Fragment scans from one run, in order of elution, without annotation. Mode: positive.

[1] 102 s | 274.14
(61.0111 2)  (62.0191 4)  (79.0216 4)  (90.9480 3)  (105.9173 4)  (118.9250 3)  (133.9483 6)  (135.9275 3)  (151.9587 9)  (172.0756 8)  (195.9485 7)  (202.0861 100)  (203.0895 9)  (216.1017 3)  (224.1064 7)  (256.1329 63)  (257.1362 8)  (274.1435 39)

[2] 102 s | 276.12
(158.0598 7)  (188.0706 52)  (196.1116 7)  (202.0862 20)  (203.0893 34)  (204.0654 44)  (204.0926 7)  (212.1070 9)  (216.1017 100)  (217.1054 13)  (222.0917 9)  (230.1170 13)  (240.1011 23)  (246.1127 9)  (257.1359 27)  (258.1122 94)  (259.1163 10)  (276.1227 36)

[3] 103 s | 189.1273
(69.0340 3)  (79.0218 5)  (105.0705 9)  (107.0858 3)  (119.0858 12)  (133.1009 6)  (137.0116 3)  (144.9469 21)  (145.1014 19)  (145.9480 3)  (147.0801 6)  (147.1166 24)  (156.0934 29)  (159.1165 13)  (171.1169 69)  (172.1199 4)  (174.1030 4)  (189.1272 100)

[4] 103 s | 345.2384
(55.0549 2)  (69.0702 2)  (96.0810 7)  (101.0598 3)  (114.0915 100)  (115.0753 4)  (115.0945 5)  (132.1018 18)  (137.0594 3)  (214.1429 2)  (227.1753 8)  (228.1592 58)  (229.1627 6)  (245.1855 15)  (327.2275 21)  (328.2300 3)

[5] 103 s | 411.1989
(60.0585 4)  (84.0273 4)  (125.0731 4)  (201.0364 10)  (203.0522 74)  (207.8861 4)  (212.0079 4)  (229.9758 5)  (300.9198 5)  (393.1859 7)  (411.1996 100)

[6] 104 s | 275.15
(172.0755 11)  (173.0792 2)  (176.0706 3)  (188.0703 4)  (202.0861 100)  (203.0895 24)  (204.0653 2)  (216.1019 6)  (224.1068 10)  (225.1102 3)  (226.0854 3)  (241.1100 3)  (256.1330 76)  (257.1361 24)  (258.1115 3)  (258.1378 1)  (275.1467 12)

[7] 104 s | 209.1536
(69.0703 14)  (71.0497 20)  (93.0702 21)  (95.0494 12)  (99.0443 21)  (105.0701 12)  (107.0857 33)  (109.0649 100)  (121.0649 23)  (121.1011 26)  (131.0854 55)  (145.1010 26)  (149.0959 56)  (153.0905 21)  (163.1115 25)  (185.9270 13)  (191.1063 19)  (203.9380 42)

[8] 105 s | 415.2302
(73.8821 2)  (89.0601 18)  (144.8506 2)  (302.2962 2)  (415.2289 100)

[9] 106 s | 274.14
(61.0113 11)  (62.0191 9)  (79.0216 17)  (90.9480 8)  (105.9172 11)  (117.9169 6)  (133.9480 11)  (135.9275 9)  (151.9587 23)  (172.0753 6)  (186.9357 7)  (195.9482 22)  (202.0860 97)  (203.0892 9)  (224.1067 13)  (256.1328 100)  (257.1358 14)  (274.1434 37)

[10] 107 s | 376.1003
(54.0200 10)  (61.0111 10)  (129.8508 12)  (145.0258 100)  (184.2202 10)  (227.0520 19)

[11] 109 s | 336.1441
(216.1300 2)  (220.0606 1)  (234.0394 2)  (248.0913 2)  (249.0627 6)  (262.0711 3)  (264.0864 100)  (265.0897 11)  (275.1149 2)  (276.1228 2)  (290.1382 10)  (291.1416 2)  (318.1335 4)

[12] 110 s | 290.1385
(162.0552 3)  (188.0700 6)  (192.0649 2)  (218.0810 100)  (219.0848 7)  (232.0974 3)  (240.1016 8)  (242.0804 2)  (257.1042 2)  (272.1278 67)  (273.1310 7)  (290.1384 52)

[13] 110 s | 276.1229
(79.0219 2)  (150.0548 2)  (158.0600 4)  (188.0709 2)  (192.0656 15)  (193.0698 1)  (204.0654 100)  (205.0690 9)  (216.0666 2)  (216.1012 1)  (218.0813 2)  (226.8922 1)  (230.1172 1)  (240.1012 4)  (258.1123 74)  (259.1157 11)  (276.1228 38)

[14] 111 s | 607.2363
(53.0144 1)  (111.0414 1)  (120.0832 1)  (185.0420 2)  (189.0519 58)  (190.0584 8)  (429.1525 10)  (430.1568 3)  (444.1751 18)  (445.1825 100)  (446.1855 14)  (607.2349 30)

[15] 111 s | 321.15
(201.0782 5)  (202.0858 5)  (220.0966 4)  (232.0966 59)  (233.1000 18)  (245.1041 5)  (246.1117 11)  (247.1157 4)  (260.1279 100)  (261.1312 37)  (262.1070 4)  (274.1435 19)  (275.1468 8)  (284.1280 4)  (290.1383 6)  (302.1385 45)  (303.1418 23)  (321.1522 16)

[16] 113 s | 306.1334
(65.0598 2)  (174.0538 2)  (202.0497 16)  (203.0534 2)  (220.0601 2)  (234.0758 100)  (235.0790 9)  (241.0732 3)  (246.9386 2)  (248.0912 3)  (256.0973 3)  (258.0751 3)  (273.0992 20)  (274.1030 2)  (288.1227 42)  (289.1262 5)  (291.1101 4)  (306.1332 19)

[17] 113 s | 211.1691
(69.0705 21)  (81.0703 18)  (83.0496 20)  (83.0859 14)  (95.0858 30)  (99.0807 13)  (107.0859 12)  (109.0651 13)  (109.1013 100)  (119.0854 12)  (123.0806 12)  (123.1172 12)  (133.1010 21)  (135.1167 35)  (137.0960 18)  (151.1115 14)  (151.1476 12)  (175.1479 12)

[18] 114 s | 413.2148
(83.9763 1)  (114.0916 17)  (293.1589 1)  (311.1686 2)  (387.3153 1)  (413.2142 100)

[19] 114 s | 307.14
(174.0546 4)  (202.0498 17)  (203.0527 4)  (219.0518 1)  (220.0596 2)  (234.0758 100)  (235.0793 22)  (236.0817 1)  (241.0731 2)  (248.0916 3)  (256.0960 4)  (258.0760 5)  (273.0992 22)  (274.1022 6)  (288.1226 42)  (289.1262 15)  (291.1097 4)  (307.1376 6)

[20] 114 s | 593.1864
(63.9013 20)  (67.0547 7)  (79.0546 9)  (81.0703 13)  (95.0494 20)  (105.0338 6)  (107.0494 6)  (167.0338 6)  (187.1115 3)  (195.0287 100)  (196.0326 6)  (197.0963 5)  (215.1069 8)  (219.0286 8)  (233.0447 6)  (237.0398 10)  (249.0401 6)  (261.0390 8)

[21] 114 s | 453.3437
(96.0810 32)  (113.1074 17)  (114.0915 90)  (125.0235 11)  (208.1809 7)  (209.1646 100)  (210.1683 7)  (226.1913 37)  (227.1752 16)  (228.1591 32)  (321.2644 6)  (322.2485 86)  (323.2523 11)  (339.2746 15)  (340.2563 14)  (435.3331 52)  (436.3327 14)  (453.3434 54)

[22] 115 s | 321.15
(202.0858 6)  (220.0966 6)  (232.0966 58)  (233.0996 20)  (246.1117 11)  (247.1160 5)  (248.0908 13)  (260.1277 100)  (261.1311 42)  (262.1065 5)  (274.1434 21)  (275.1464 9)  (290.0211 5)  (290.1386 7)  (302.1383 54)  (303.1416 25)  (304.0369 8)  (321.1520 15)

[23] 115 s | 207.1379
(81.0703 7)  (85.0288 100)  (105.0701 4)  (107.0856 5)  (109.1013 17)  (119.0856 5)  (121.1012 10)  (123.1168 76)  (124.1202 6)  (125.0597 12)  (145.1011 4)  (147.0802 5)  (147.1166 10)  (149.0959 19)  (151.0752 6)  (184.9691 5)  (189.1272 12)  (207.1377 31)

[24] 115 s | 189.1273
(69.0340 6)  (105.0699 5)  (119.0855 12)  (131.0858 4)  (133.1008 4)  (143.0852 4)  (144.9469 3)  (145.1010 20)  (147.0803 8)  (147.1167 24)  (156.0932 28)  (159.1167 13)  (161.0961 4)  (161.1321 3)  (171.1166 75)  (172.1201 7)  (174.1037 9)  (189.1271 100)

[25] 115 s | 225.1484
(81.0703 9)  (85.0288 100)  (86.0322 3)  (95.0858 4)  (107.0856 4)  (109.1013 12)  (121.1014 8)  (123.1169 76)  (124.1200 5)  (125.0597 7)  (137.0114 5)  (147.1163 4)  (149.0960 9)  (151.0755 3)  (165.0065 11)  (189.1272 4)  (207.1377 10)  (225.1476 4)

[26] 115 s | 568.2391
(57.0340 1)  (71.0498 5)  (85.0288 9)  (188.0704 31)  (200.0704 2)  (210.0908 4)  (242.1173 100)  (243.1208 10)  (260.1279 59)  (261.1307 7)  (422.1811 5)

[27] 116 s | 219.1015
(129.0699 15)  (131.0856 25)  (134.9565 7)  (141.0697 16)  (150.9505 9)  (157.0649 18)  (158.0721 6)  (159.0803 29)  (169.0640 11)  (174.0674 44)  (175.0743 12)  (186.0676 10)  (189.0908 100)  (190.0941 10)  (191.1061 6)  (192.9617 14)  (201.0908 39)  (219.1014 42)

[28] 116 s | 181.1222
(57.0706 18)  (81.0703 4)  (83.0495 18)  (84.9601 7)  (93.0702 5)  (95.0493 7)  (97.0651 9)  (107.0857 6)  (121.1011 10)  (125.0597 55)  (135.1166 6)  (145.1010 8)  (157.0107 4)  (163.0390 3)  (163.1115 100)  (164.1149 9)  (174.9851 4)  (181.1221 29)

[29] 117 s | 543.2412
(64.0274 2)  (64.0311 3)  (335.0963 1)  (411.1984 12)  (412.2020 2)  (543.2409 100)

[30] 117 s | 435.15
(61.0246 2)  (62.0940 2)  (121.0284 17)  (127.0392 3)  (141.0524 3)  (145.0258 81)  (146.0293 5)  (149.0233 5)  (178.8145 3)  (285.0940 100)  (286.0977 21)  (303.1046 16)  (312.1057 15)  (379.1339 3)  (407.1314 6)  (408.1349 3)

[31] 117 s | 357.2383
(69.0704 3)  (85.0652 24)  (96.0810 9)  (112.0759 3)  (113.0599 17)  (113.1075 3)  (114.0914 100)  (115.0756 2)  (115.0949 3)  (132.1018 12)  (166.1230 2)  (190.1223 6)  (207.1489 4)  (208.1330 22)  (227.1752 7)  (228.1591 25)  (229.1620 2)  (245.1857 7)

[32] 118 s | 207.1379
(85.0288 100)  (95.0860 28)  (105.0699 14)  (107.0856 14)  (109.1013 20)  (119.0856 18)  (121.1011 16)  (123.0804 39)  (123.1168 78)  (135.0438 61)  (147.1161 23)  (149.0232 13)  (149.0958 51)  (161.1322 16)  (164.0703 52)  (184.9690 49)  (189.1269 30)  (207.1376 53)

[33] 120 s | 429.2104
(73.0475 2)  (90.9034 1)  (104.9429 1)  (114.0912 6)  (142.8777 1)  (267.1555 2)  (307.8300 1)  (356.8140 1)  (411.1972 17)  (429.2089 100)

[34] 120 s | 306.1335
(114.0914 10)  (176.0708 3)  (206.0809 5)  (218.0808 63)  (219.0845 5)  (232.0967 10)  (234.0758 4)  (238.0856 5)  (242.1175 4)  (246.1121 100)  (247.1149 10)  (248.0919 4)  (260.1277 25)  (270.1119 8)  (276.1230 7)  (288.1225 51)  (289.1264 8)  (306.1326 16)

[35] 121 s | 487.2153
(67.1006 1)  (225.2873 2)  (242.9810 2)  (335.0934 7)  (355.1721 5)  (416.1609 2)  (487.2144 100)

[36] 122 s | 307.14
(176.0706 8)  (190.0854 6)  (204.0656 8)  (206.0809 6)  (218.0810 68)  (219.0847 15)  (222.0758 7)  (232.0966 10)  (242.1175 11)  (246.1122 100)  (247.1158 23)  (248.0915 6)  (260.1278 28)  (261.1309 8)  (270.1121 12)  (276.1224 6)  (288.1226 44)  (289.1260 17)

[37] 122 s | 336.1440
(220.0600 2)  (234.0393 2)  (236.0916 3)  (248.0911 4)  (249.0629 7)  (260.0914 1)  (261.0989 4)  (262.0710 2)  (263.0785 2)  (264.0863 100)  (265.0896 10)  (275.1146 2)  (276.1226 37)  (277.1258 4)  (278.1020 7)  (290.1382 11)  (318.1332 6)  (336.1437 10)

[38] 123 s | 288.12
(111.0440 9)  (164.0705 9)  (176.0706 18)  (178.0859 18)  (190.0860 8)  (190.1222 13)  (192.0651 22)  (204.0653 82)  (218.0824 18)  (218.1173 42)  (227.0922 22)  (242.1171 100)  (243.1208 11)  (246.1118 12)  (255.0901 7)  (260.1279 42)  (270.1117 21)  (288.1233 25)

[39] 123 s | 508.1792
(71.9598 5)  (176.0701 54)  (201.0368 13)  (203.0530 7)  (214.0466 9)  (243.0501 7)  (258.0727 6)  (289.1257 6)  (315.1054 80)  (316.1078 7)  (328.1154 60)  (346.1250 22)  (508.1793 100)

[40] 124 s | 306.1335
(113.0600 28)  (176.0705 58)  (178.0860 12)  (190.0860 25)  (192.0653 23)  (194.0808 17)  (204.0653 56)  (218.0811 65)  (218.1166 38)  (222.0758 69)  (227.0937 12)  (242.1173 100)  (243.1210 12)  (246.1124 52)  (255.0889 14)  (260.1278 60)  (270.1116 42)  (288.1233 45)

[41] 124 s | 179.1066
(61.0113 5)  (81.0703 5)  (93.0703 12)  (95.0858 7)  (105.0701 10)  (107.0858 31)  (109.1013 10)  (119.0856 5)  (121.0650 5)  (123.1168 8)  (133.1011 57)  (134.9561 18)  (150.9510 15)  (152.9664 7)  (157.0108 6)  (161.0959 26)  (174.9849 7)  (179.1065 100)

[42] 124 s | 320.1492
(216.0659 2)  (217.0730 8)  (218.0797 2)  (237.0778 2)  (248.0915 94)  (249.0946 9)  (254.0809 3)  (255.0884 2)  (258.1132 3)  (260.1276 3)  (269.1045 7)  (270.1120 11)  (272.0910 5)  (287.1147 16)  (288.1180 2)  (302.1383 100)  (303.1416 13)  (320.1490 29)

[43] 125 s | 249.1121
(129.0699 19)  (131.0855 31)  (143.0854 10)  (157.0647 16)  (159.0803 65)  (160.0834 7)  (161.0960 22)  (170.0731 7)  (171.0802 15)  (173.0591 9)  (187.0752 52)  (189.0907 27)  (199.0755 9)  (204.0783 28)  (216.0784 11)  (221.1165 7)  (231.1013 19)  (249.1119 100)

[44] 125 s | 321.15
(217.0730 9)  (248.0915 100)  (249.0950 30)  (250.0980 3)  (254.0797 4)  (255.0867 3)  (258.1125 5)  (269.1043 7)  (270.1118 14)  (271.1174 6)  (272.0913 7)  (286.1079 3)  (287.1148 17)  (288.1173 8)  (302.1384 89)  (303.1417 40)  (304.1447 5)  (321.1526 13)

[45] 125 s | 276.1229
(150.0550 2)  (192.0650 6)  (204.0654 52)  (205.0687 3)  (216.0652 4)  (216.1015 2)  (230.1176 2)  (240.1020 3)  (258.1123 100)  (259.1155 13)  (276.1228 39)

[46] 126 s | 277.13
(81.0702 1)  (150.0551 3)  (188.0703 1)  (192.0652 8)  (193.0693 2)  (204.0654 54)  (205.0688 15)  (216.0658 4)  (216.1015 2)  (217.0691 1)  (230.1173 2)  (240.1017 3)  (241.1055 1)  (243.0890 1)  (258.1123 100)  (259.1155 42)  (260.1181 4)  (277.1261 15)

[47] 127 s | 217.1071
(55.0549 8)  (83.0496 16)  (83.0860 3)  (85.0652 5)  (87.0444 5)  (89.0237 4)  (89.0601 8)  (101.0600 14)  (111.0442 62)  (112.0477 3)  (127.0754 7)  (129.0546 7)  (155.0701 100)  (156.0734 8)  (173.0807 40)  (174.0842 4)  (199.0962 3)  (217.1068 22)

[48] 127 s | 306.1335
(164.0705 9)  (206.0808 5)  (218.0811 53)  (219.0844 4)  (226.1225 10)  (232.0965 10)  (234.0761 4)  (242.1172 8)  (246.1123 100)  (247.1155 10)  (248.0917 5)  (252.1013 4)  (260.1278 11)  (270.1121 12)  (276.1230 6)  (288.1228 43)  (289.1258 5)  (306.1334 20)

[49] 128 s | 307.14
(107.0494 5)  (164.0704 12)  (206.0811 6)  (218.0811 57)  (219.0844 12)  (226.1224 9)  (232.0966 9)  (242.1175 7)  (246.1123 100)  (247.1156 25)  (248.0915 5)  (252.1016 4)  (260.1279 9)  (270.1122 12)  (276.1227 6)  (288.1228 37)  (289.1262 12)  (307.1367 6)

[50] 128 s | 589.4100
(64.9940 1)  (589.4124 100)

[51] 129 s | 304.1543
(201.0783 7)  (202.0860 6)  (204.1018 4)  (206.0811 3)  (217.0733 2)  (220.0972 1)  (232.0966 100)  (233.0999 11)  (239.0935 1)  (246.1124 3)  (254.1172 7)  (255.1211 1)  (256.0967 2)  (271.1202 4)  (286.1435 61)  (287.1466 8)  (304.1541 43)

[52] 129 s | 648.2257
(145.0261 9)  (243.1340 2)  (304.7903 2)  (314.0928 2)  (355.1342 2)  (398.3640 2)  (481.1669 3)  (496.1740 4)  (499.1786 100)  (500.1813 15)  (526.1890 47)  (527.1901 6)  (614.9366 2)  (621.2222 3)  (648.2230 9)

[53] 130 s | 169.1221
(57.0705 5)  (64.0707 5)  (67.0548 4)  (69.0705 3)  (81.0702 2)  (83.0859 3)  (109.0285 2)  (109.1014 68)  (110.1046 4)  (111.0806 83)  (112.0838 5)  (127.1117 100)  (128.1151 7)  (128.9508 2)  (141.0545 3)  (146.9812 2)  (151.1117 2)  (169.1221 12)

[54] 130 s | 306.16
(201.0781 3)  (202.0826 9)  (203.0894 8)  (204.1029 2)  (205.1053 6)  (218.0806 8)  (232.0966 35)  (233.0999 100)  (234.1022 18)  (246.1121 15)  (247.1157 5)  (255.1204 9)  (257.1000 3)  (272.1232 7)  (287.1468 75)  (288.1219 4)  (288.1498 15)  (306.1609 13)

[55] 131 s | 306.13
(164.0707 3)  (202.0827 11)  (203.0897 8)  (205.1052 4)  (218.0810 12)  (232.0967 32)  (233.1000 100)  (234.1025 18)  (246.1125 12)  (247.1165 5)  (255.1207 9)  (257.1001 4)  (260.1270 3)  (270.1129 4)  (272.1224 6)  (287.1469 70)  (288.1222 6)  (288.1501 16)

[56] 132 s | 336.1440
(220.0605 2)  (234.0390 2)  (248.0912 2)  (249.0630 6)  (260.0920 1)  (261.0995 2)  (262.0705 6)  (264.0863 100)  (265.0898 11)  (275.1154 2)  (276.1226 24)  (277.1257 3)  (278.1013 1)  (290.1385 11)  (291.1425 2)  (318.1334 5)  (336.1449 3)

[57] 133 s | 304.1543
(201.0782 5)  (202.0859 5)  (204.1015 3)  (206.0811 4)  (217.0731 1)  (220.0960 2)  (226.1225 1)  (232.0966 69)  (233.1000 7)  (239.0935 2)  (254.1173 11)  (255.1216 2)  (256.0964 4)  (256.1331 1)  (271.1201 7)  (286.1434 100)  (287.1468 13)  (304.1540 37)

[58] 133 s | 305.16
(201.0782 6)  (202.0857 6)  (204.1017 4)  (206.0811 5)  (218.0809 9)  (226.1223 4)  (232.0966 74)  (233.0999 21)  (246.1122 5)  (254.1172 13)  (255.1211 5)  (256.0966 6)  (271.1198 9)  (272.1239 3)  (286.1434 100)  (287.1467 40)  (288.1226 4)  (305.1573 15)

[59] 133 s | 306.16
(202.0831 5)  (203.0894 4)  (218.0810 15)  (226.1221 4)  (232.0967 17)  (233.1001 52)  (234.0760 10)  (234.1025 8)  (246.1123 8)  (255.1208 12)  (257.1000 5)  (260.1282 4)  (270.1122 5)  (272.1234 9)  (287.1469 100)  (288.1223 13)  (288.1501 20)  (306.1606 7)

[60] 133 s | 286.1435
(176.0708 1)  (206.0810 9)  (211.0994 1)  (223.0991 1)  (226.1223 3)  (228.1018 1)  (232.0970 1)  (239.0940 7)  (240.0995 2)  (254.1173 24)  (255.1217 4)  (256.0967 16)  (256.1325 2)  (257.1005 2)  (268.1334 1)  (271.1201 24)  (272.1233 3)  (286.1436 100)

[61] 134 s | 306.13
(202.0826 4)  (203.0885 3)  (205.1055 3)  (207.0842 3)  (218.0794 4)  (232.0966 16)  (233.1000 51)  (234.0760 27)  (234.1023 10)  (246.1127 3)  (255.1202 11)  (257.1000 5)  (272.1231 9)  (273.0995 8)  (287.1467 100)  (288.1224 21)  (288.1501 17)  (306.1294 6)

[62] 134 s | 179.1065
(81.0702 2)  (91.0546 4)  (93.0702 12)  (95.0495 2)  (105.0702 8)  (107.0858 31)  (109.1014 3)  (119.0856 4)  (121.0649 5)  (133.1011 55)  (134.1043 4)  (134.9561 4)  (135.1168 3)  (137.0595 2)  (150.9509 3)  (151.1116 3)  (161.0960 26)  (179.1065 100)

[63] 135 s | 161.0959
(55.0185 2)  (55.0549 2)  (91.0546 11)  (93.0702 4)  (105.0701 44)  (106.0735 3)  (117.0699 2)  (118.0653 3)  (119.0492 1)  (119.0856 5)  (128.0619 1)  (131.0854 5)  (133.0652 3)  (133.1011 100)  (134.1044 9)  (143.0852 3)  (146.0723 3)  (161.0959 44)

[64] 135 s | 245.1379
(55.0550 23)  (57.0343 21)  (67.0549 13)  (69.0341 8)  (79.0549 9)  (81.0704 9)  (83.0861 33)  (93.0705 6)  (97.1016 100)  (107.0859 25)  (125.0963 94)  (126.0997 7)  (133.1013 30)  (135.0805 8)  (161.0962 16)  (171.1018 8)  (189.1123 27)  (245.1380 9)

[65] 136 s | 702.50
(701.4941 100)  (702.4973 99)

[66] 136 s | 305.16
(201.0784 6)  (202.0860 8)  (204.1024 4)  (206.0811 5)  (232.0968 78)  (233.1001 23)  (234.0761 5)  (246.1126 3)  (254.1175 14)  (255.1209 5)  (256.0968 5)  (271.1198 11)  (272.1240 3)  (286.1436 100)  (287.1468 43)  (288.1223 5)  (288.1504 3)  (305.1571 18)

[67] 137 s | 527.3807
(96.0811 5)  (113.1076 3)  (114.0916 100)  (115.0755 3)  (115.0948 4)  (132.1020 3)  (169.1336 2)  (209.1647 8)  (227.1752 8)  (228.1593 39)  (229.1628 3)  (245.1859 9)  (322.2487 4)  (340.2591 6)  (341.2428 15)  (358.2702 7)  (453.3441 3)  (454.3280 3)

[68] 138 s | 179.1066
(81.0701 4)  (93.0702 12)  (95.0859 4)  (105.0701 9)  (107.0858 28)  (109.1014 9)  (119.0857 6)  (121.0649 4)  (123.1169 6)  (133.1011 50)  (134.1045 3)  (134.9560 10)  (137.0596 3)  (150.9512 4)  (151.1116 4)  (157.0113 4)  (161.0960 22)  (179.1065 100)

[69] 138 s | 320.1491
(190.0854 1)  (216.0659 2)  (217.0731 8)  (218.0799 2)  (236.0916 1)  (248.0915 100)  (249.0949 8)  (254.0803 1)  (258.1119 2)  (262.1069 3)  (269.1046 3)  (270.1122 6)  (272.0910 2)  (287.1148 8)  (302.1384 42)  (303.1419 6)  (305.1241 1)  (320.1490 17)

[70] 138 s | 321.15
(114.0915 3)  (216.0652 3)  (217.0731 10)  (218.0791 5)  (248.0916 100)  (249.0949 37)  (250.0970 3)  (258.1121 2)  (262.1073 4)  (269.1046 4)  (270.1115 7)  (271.1152 2)  (272.0912 3)  (287.1148 8)  (288.1184 4)  (302.1385 40)  (303.1418 22)  (321.1525 9)

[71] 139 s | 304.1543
(201.0782 5)  (202.0866 6)  (204.1014 4)  (206.0803 4)  (226.1212 1)  (232.0967 76)  (233.1001 7)  (239.0937 2)  (246.1130 2)  (254.1175 11)  (255.1222 2)  (256.0957 4)  (271.1201 10)  (286.1436 100)  (287.1466 13)  (304.1541 39)

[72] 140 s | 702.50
(701.4935 100)  (702.4965 90)

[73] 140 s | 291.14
(114.0915 7)  (132.0810 2)  (188.0704 6)  (190.0860 2)  (203.0575 2)  (218.0811 100)  (219.0844 25)  (220.0869 2)  (225.0778 2)  (232.0962 3)  (240.1017 11)  (241.1055 4)  (242.0811 4)  (257.1042 4)  (272.1277 59)  (273.1312 24)  (274.1338 2)  (291.1414 10)

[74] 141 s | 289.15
(188.0699 4)  (190.0856 2)  (204.0652 3)  (205.0970 4)  (217.0969 72)  (218.0811 100)  (232.0971 3)  (240.1015 13)  (241.0959 4)  (242.0809 3)  (242.1178 5)  (254.1172 2)  (256.1207 2)  (257.1044 4)  (271.1438 62)  (272.1268 71)  (289.1542 39)

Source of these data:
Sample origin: Euphorbiaceae
MS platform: Q-Exactive Plus
Preparation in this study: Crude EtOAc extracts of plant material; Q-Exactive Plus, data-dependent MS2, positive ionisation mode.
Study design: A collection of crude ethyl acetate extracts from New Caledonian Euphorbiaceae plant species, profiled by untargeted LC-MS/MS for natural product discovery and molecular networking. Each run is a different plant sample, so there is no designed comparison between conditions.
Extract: ethyl acetate
Material: plant crude extract
Setting: New Caledonia
Method: Q-Exactive Plus, ddMS2, positive mode
Dataset: New Caledonian Euphorbiaceae part1
Keywords: euphorbiaceae, new-caledonia
